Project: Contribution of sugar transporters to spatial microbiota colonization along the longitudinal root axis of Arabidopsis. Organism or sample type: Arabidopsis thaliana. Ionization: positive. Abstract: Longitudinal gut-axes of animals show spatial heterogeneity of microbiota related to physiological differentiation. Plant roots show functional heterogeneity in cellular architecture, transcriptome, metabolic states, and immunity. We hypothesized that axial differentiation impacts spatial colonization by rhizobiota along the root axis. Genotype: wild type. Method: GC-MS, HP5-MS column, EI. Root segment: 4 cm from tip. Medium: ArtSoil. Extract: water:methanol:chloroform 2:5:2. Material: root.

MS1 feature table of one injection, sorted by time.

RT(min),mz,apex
5.50,73.125,3.7e3
5.50,116.054,1.2e4
5.50,144.049,1.0e4
5.50,100.058,6.0e3
5.52,131.066,3.8e3
5.52,191.003,2.5e3
5.52,265.021,7.4e3
5.52,248.991,3.7e3
5.54,88.057,3.0e3
5.54,67.055,1.2e4
5.54,82.078,9.3e3
5.54,83.086,7.2e3
5.55,69.070,1.0e4
5.55,131.041,7.0e3
5.55,84.093,4.1e3
5.56,61.012,1.4e4
5.56,118.049,3.1e3
5.56,160.082,2.6e3
5.56,119.077,1.7e4
5.61,75.105,1.0e4
5.63,207.034,9.4e3
5.64,71.086,3.0e3
5.66,154.107,2.4e3
5.67,131.040,6.6e3
5.71,102.073,6.3e3
5.71,131.068,3.4e3
5.74,136.055,2.7e3
5.74,160.080,1.6e4
5.74,75.105,1.2e4
5.74,142.069,8.3e3
5.74,89.038,4.5e3
5.74,100.059,2.6e3
5.75,86.060,1.4e4
5.75,116.053,2.8e3
5.75,73.125,3.7e3
5.75,131.036,7.1e3
5.76,131.087,2.0e4
5.80,75.105,8.6e3
5.81,88.058,6.2e3
5.81,160.103,4.3e3
5.81,89.043,3.5e3
5.82,136.027,5.1e3
5.82,167.075,1.6e4
5.82,122.006,1.0e4
5.82,97.047,3.7e3
5.82,83.032,2.9e3
5.82,95.031,2.6e3
5.82,137.029,2.5e3
5.83,168.075,2.6e3
5.85,191.003,1.6e4
5.85,225.044,1.3e4
5.85,247.010,6.2e3
5.85,210.029,5.3e3
5.85,193.013,4.2e3
5.85,263.043,4.1e3
5.85,189.023,3.8e3
5.85,176.988,2.6e3
5.85,279.073,7.9e3
5.86,131.037,7.8e3
5.87,154.033,2.7e3
5.94,83.050,3.2e3
5.97,295.104,3.7e3
5.97,208.034,2.9e3
5.97,174.059,1.3e4
5.97,89.042,3.5e3
5.98,74.018,4.0e3
6.02,71.086,7.2e3
6.02,151.057,5.5e3
6.02,85.102,3.8e3
6.02,70.078,2.4e3
6.05,211.025,4.0e3
6.05,119.000,3.0e3
6.05,279.074,1.9e4
6.05,247.011,1.4e4
6.05,210.030,1.3e4
6.05,131.036,1.1e4
6.05,263.042,8.6e3
6.05,189.023,8.2e3
6.05,176.989,5.8e3
6.05,265.053,5.0e3
6.05,211.022,4.7e3
6.05,117.021,3.8e3
6.05,203.038,3.2e3
6.05,115.005,3.1e3
6.05,162.972,3.1e3
6.05,205.053,2.6e3
6.06,193.013,9.2e3
6.06,133.016,7.4e3
6.06,145.044,3.0e3
6.06,72.040,2.0e4
6.06,131.067,1.4e4
6.06,64.013,1.3e4
6.06,60.026,1.3e4
6.06,187.091,1.1e4
6.06,63.007,1.1e4
6.06,118.049,7.9e3
6.06,88.058,5.9e3
6.06,132.066,4.9e3
6.06,104.015,4.7e3
6.06,100.022,4.7e3
